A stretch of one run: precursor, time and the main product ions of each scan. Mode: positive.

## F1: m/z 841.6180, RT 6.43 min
141.0913, 18
253.1947, 12
255.2086, 25
256.2178, 5
271.2048, 18
273.2212, 20
355.2657, 15
357.2803, 23
373.2733, 6
395.2955, 100
396.2982, 39
397.3059, 10
404.2862, 13
411.2057, 5
413.3068, 66
414.3081, 26
415.3207, 10
432.2767, 12

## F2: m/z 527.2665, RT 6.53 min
439.2144, 12
440.2151, 3
453.2290, 1
454.2356, 1
468.2529, 2
471.3074, 1
493.2909, 2
527.2653, 100

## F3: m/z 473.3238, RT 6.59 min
144.0995, 1
236.1545, 1
355.1480, 1
385.1585, 1
471.3112, 3
473.3231, 100

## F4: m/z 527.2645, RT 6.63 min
121.1003, 3
142.9387, 11
439.2121, 8
473.3144, 3
495.3070, 6
527.2654, 100

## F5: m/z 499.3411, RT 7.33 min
499.3385, 100

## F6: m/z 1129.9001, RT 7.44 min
149.1325, 3
163.1482, 3
169.1229, 3
177.1641, 3
191.1793, 2
195.1374, 3
209.1540, 3
223.1690, 3
245.2266, 3
249.1854, 3
263.2010, 2
323.2736, 5
341.2842, 15
342.2886, 4
359.2951, 100
360.2984, 26
361.3013, 4

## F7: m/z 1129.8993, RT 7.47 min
149.1320, 3
163.1478, 3
169.1219, 2
177.1644, 2
191.1803, 2
195.1391, 3
209.1537, 2
223.1696, 3
245.2266, 2
249.1857, 2
263.2010, 2
323.2735, 4
341.2841, 12
342.2875, 4
359.2949, 100
360.2984, 25
361.3010, 3

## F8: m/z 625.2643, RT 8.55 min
351.9631, 2
393.9691, 3
413.9772, 3
455.9858, 4
475.9950, 4
477.9922, 5
540.0056, 13
541.0059, 2
558.0171, 4
622.0291, 100
623.0330, 25
625.2644, 3

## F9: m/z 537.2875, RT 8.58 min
184.8889, 8
281.2940, 10
282.2796, 40
283.2816, 12
299.3066, 11
300.3144, 7
436.2752, 5
437.2689, 14
447.2233, 5
508.2513, 7
509.2918, 46
510.2964, 16
522.2642, 6
535.2728, 11
537.2847, 100

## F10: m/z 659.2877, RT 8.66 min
184.8862, 1
391.1667, 1
659.2874, 100

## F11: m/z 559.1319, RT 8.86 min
225.0622, 3
227.0440, 2
358.0699, 3
559.1321, 100

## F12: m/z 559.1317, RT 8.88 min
184.8881, 4
356.0799, 5
559.1298, 100

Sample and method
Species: Kyphosus
Acquired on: maXis
Study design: Untargeted LC-MS/MS of digesta from gut subsections of Kyphosus fish (stomach, midgut, hindgut, pyloric caeca) to describe how gut metabolomes change along the gastrointestinal tract. The design is observational, with five fish sampled at several gut positions, paired with 16S microbiota profiling.
Extract: 50% MeOH/H2O
Gut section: midgut 3
Material: gut digesta
Method: polar C18, ESI positive, DDA, maXis HD
Study: Fishgut Samples from Kona June 2019
Tags: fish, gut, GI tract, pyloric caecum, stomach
